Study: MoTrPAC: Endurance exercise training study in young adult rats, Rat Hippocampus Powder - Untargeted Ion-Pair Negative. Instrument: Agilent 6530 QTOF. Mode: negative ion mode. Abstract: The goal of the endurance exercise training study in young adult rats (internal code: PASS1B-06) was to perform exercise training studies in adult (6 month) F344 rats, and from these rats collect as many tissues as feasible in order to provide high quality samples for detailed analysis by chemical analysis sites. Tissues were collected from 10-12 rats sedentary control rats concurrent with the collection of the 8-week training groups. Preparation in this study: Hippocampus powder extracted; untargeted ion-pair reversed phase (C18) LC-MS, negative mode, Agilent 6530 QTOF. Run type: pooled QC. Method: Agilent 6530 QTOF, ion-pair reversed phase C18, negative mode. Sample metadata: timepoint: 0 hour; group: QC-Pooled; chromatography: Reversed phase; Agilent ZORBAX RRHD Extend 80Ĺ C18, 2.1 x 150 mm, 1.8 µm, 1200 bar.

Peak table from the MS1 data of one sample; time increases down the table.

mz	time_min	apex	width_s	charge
1037.026	14.41	1.0e3	9	-
618.284	14.41	9.9e2	14	-
891.973	14.43	4.2e3	9	-
544.264	14.43	2.6e3	12	-
1146.898	14.43	2.4e3	11	-
472.251	14.43	2.3e3	12	-
872.203	14.43	2.2e3	7	-
1186.022	14.43	1.8e3	12	1
1118.031	14.43	1.8e3	10	-
1148.017	14.43	1.8e3	9	-
1195.010	14.43	1.7e3	11	-
1174.035	14.43	1.7e3	25	1
1132.036	14.43	1.5e3	18	-
702.249	14.43	1.5e3	8	-
1152.015	14.43	1.5e3	10	-
1072.014	14.43	1.5e3	12	1
1164.015	14.43	1.5e3	8	-
1042.012	14.43	1.5e3	12	1
595.296	14.43	1.4e3	7	-
407.253	14.43	1.4e3	12	-
1006.000	14.43	1.3e3	10	-
1045.009	14.43	1.3e3	11	-
978.016	14.43	1.3e3	17	1
1066.012	14.43	1.3e3	12	-
1024.996	14.43	1.3e3	13	-
970.010	14.43	1.3e3	13	-
1097.000	14.43	1.3e3	8	-
1103.012	14.43	1.3e3	8	-
556.263	14.43	1.1e3	11	-
944.012	14.43	1.1e3	15	-
950.008	14.43	1.0e3	8	-
1064.029	14.45	1.4e3	11	-
1078.043	14.45	1.4e3	8	-
1002.038	14.45	1.3e3	14	-
1006.033	14.45	1.3e3	30	-
1147.035	14.45	1.2e3	16	-
1145.041	14.45	1.2e3	7	-
976.979	14.46	3.0e3	6	-
503.379	14.46	2.6e3	7	-
1162.047	14.46	1.8e3	17	-
1156.050	14.46	1.7e3	42	-
1164.054	14.46	1.6e3	9	-
1104.045	14.46	1.5e3	9	-
1180.050	14.46	1.5e3	25	-
1072.045	14.46	1.5e3	14	-
986.036	14.46	1.5e3	12	-
1028.021	14.46	1.4e3	20	-
1154.048	14.46	1.4e3	18	-
1044.028	14.46	1.4e3	7	-
958.015	14.46	1.3e3	9	-
1008.035	14.46	1.3e3	8	-
1109.033	14.46	1.2e3	16	-
472.334	14.46	1.2e3	5	-
299.153	14.46	1.2e3	6	-
1085.040	14.46	1.2e3	9	-
1041.029	14.46	1.1e3	17	-
389.298	14.48	2.9e3	12	-
1038.005	14.48	2.0e3	13	-
1124.019	14.48	1.7e3	18	-
1102.021	14.48	1.6e3	17	1
1070.029	14.48	1.6e3	19	-
1176.021	14.48	1.5e3	12	1
1161.024	14.48	1.5e3	13	-
994.024	14.48	1.3e3	8	1
491.309	14.48	1.3e3	13	-
1002.002	14.48	1.2e3	9	-
1022.021	14.48	1.2e3	9	-
512.297	14.48	1.1e3	17	-
931.998	14.48	9.6e2	11	-
572.299	14.50	4.2e3	17	1
826.768	14.50	2.6e3	11	-
401.889	14.50	2.1e3	9	-
656.813	14.50	2.1e3	17	-
1168.035	14.50	1.8e3	12	-
586.314	14.50	1.6e3	17	-
1184.029	14.50	1.5e3	7	-
1096.033	14.50	1.5e3	18	-
1021.000	14.50	1.3e3	12	-
1095.002	14.50	1.1e3	6	-
632.264	14.50	1.1e3	14	-
1065.014	14.50	1.0e3	26	-
484.276	14.51	3.3e3	18	-
996.740	14.51	3.2e3	13	-
1081.718	14.51	2.4e3	10	-
1166.696	14.51	2.3e3	10	-
1192.061	14.51	1.7e3	12	-
1158.057	14.51	1.7e3	8	-
1176.046	14.51	1.7e3	16	-
1126.053	14.51	1.6e3	9	-
1116.059	14.51	1.4e3	25	-
1138.042	14.51	1.4e3	16	-
976.022	14.51	1.3e3	29	-
1057.033	14.51	1.2e3	14	-
972.030	14.51	1.1e3	7	-
1101.046	14.51	1.1e3	6	-
1135.047	14.51	1.1e3	11	-
968.036	14.51	1.1e3	9	-
974.029	14.51	1.0e3	19	-
1009.028	14.51	9.9e2	12	-
546.271	14.51	9.5e2	5	-
326.185	14.53	4.1e3	17	-
911.760	14.53	3.1e3	10	-
1040.015	14.53	1.7e3	17	-
1112.025	14.53	1.6e3	20	-
1140.040	14.53	1.6e3	14	1
1158.024	14.53	1.5e3	16	1
571.853	14.53	1.5e3	12	-
1076.019	14.53	1.5e3	8	-
1120.020	14.53	1.4e3	6	-
1082.021	14.53	1.3e3	16	-
545.270	14.53	1.3e3	14	-
1071.024	14.53	1.0e3	9	-
1030.025	14.53	9.8e2	16	-
934.017	14.53	9.7e2	15	-
1035.023	14.53	9.7e2	5	-
741.809	14.55	2.8e3	18	-
663.310	14.55	2.5e3	7	1
826.786	14.55	2.4e3	14	-
401.898	14.55	1.9e3	18	-
316.921	14.55	1.9e3	11	-
1038.021	14.55	1.8e3	19	-
498.296	14.55	1.6e3	15	-
556.278	14.55	1.5e3	8	-
1084.033	14.55	1.4e3	22	-
811.597	14.55	1.2e3	25	-
1110.040	14.55	1.1e3	13	-
1187.051	14.55	1.1e3	11	-
1169.046	14.55	1.1e3	8	-
1053.033	14.55	9.9e2	12	-
558.291	14.55	9.6e2	9	-
685.274	14.56	1.7e3	7	-
1192.035	14.56	1.6e3	29	-
574.309	14.56	1.3e3	18	-
1012.013	14.56	1.3e3	17	-
868.050	14.56	9.3e2	7	-
992.988	14.58	1.3e3	4	-
1058.026	14.58	1.3e3	21	-
1046.017	14.58	1.2e3	16	-
571.318	14.58	1.1e3	13	-
994.005	14.58	9.8e2	7	-
1113.020	14.58	9.8e2	15	-
1111.023	14.58	9.4e2	14	-
572.313	14.60	4.0e3	25	-
1160.044	14.60	1.3e3	10	-
1118.038	14.60	1.2e3	5	-
1022.040	14.60	1.2e3	19	-
1026.025	14.60	1.2e3	13	-
1016.024	14.60	1.1e3	15	-
1125.029	14.60	1.1e3	26	-
984.999	14.60	1.1e3	24	-
1036.018	14.60	1.1e3	9	-
1029.029	14.60	1.1e3	10	-
1076.996	14.60	1.1e3	4	-
1050.026	14.60	1.1e3	9	1
1028.036	14.60	1.0e3	13	-
1165.038	14.60	9.9e2	8	-
998.035	14.60	9.8e2	10	-
966.016	14.60	9.7e2	8	-
1197.027	14.60	9.6e2	19	-
990.993	14.61	3.8e3	13	-
767.451	14.61	2.3e3	5	1
542.313	14.61	1.5e3	4	-
907.012	14.61	1.5e3	11	-
982.021	14.61	1.5e3	21	-
1123.028	14.61	1.3e3	7	-
512.315	14.61	1.3e3	8	-
374.164	14.61	1.3e3	13	-
1152.037	14.61	1.2e3	15	1
852.429	14.61	1.1e3	7	-
1008.027	14.61	1.1e3	12	-
565.334	14.61	1.1e3	12	-
1175.033	14.61	1.0e3	12	-
754.521	14.61	9.9e2	4	-
745.470	14.63	3.8e3	5	-
900.259	14.63	3.6e3	11	1
518.272	14.63	2.2e3	7	-
505.349	14.63	1.6e3	10	-
1128.036	14.63	1.4e3	8	-
645.128	14.63	1.3e3	8	-
825.559	14.63	1.2e3	7	-
978.024	14.63	1.0e3	11	-
1033.024	14.63	1.0e3	19	-
988.021	14.63	1.0e3	20	-
1149.440	14.63	1.0e3	6	-
1131.028	14.63	9.3e2	13	-
496.302	14.65	4.2e3	8	-
1070.212	14.65	2.4e3	11	1
563.125	14.65	1.5e3	8	-
689.328	14.65	1.4e3	6	-
773.203	14.65	1.3e3	4	-
1188.043	14.65	1.3e3	12	-
1098.039	14.65	1.3e3	9	-
607.377	14.65	1.2e3	5	-
1116.041	14.65	1.2e3	10	-
551.323	14.65	1.2e3	14	-
491.316	14.65	1.1e3	18	-
1106.036	14.65	1.1e3	6	-
1044.025	14.65	1.0e3	6	1
1022.382	14.65	9.3e2	5	-
143.992	14.65	9.3e2	11	-
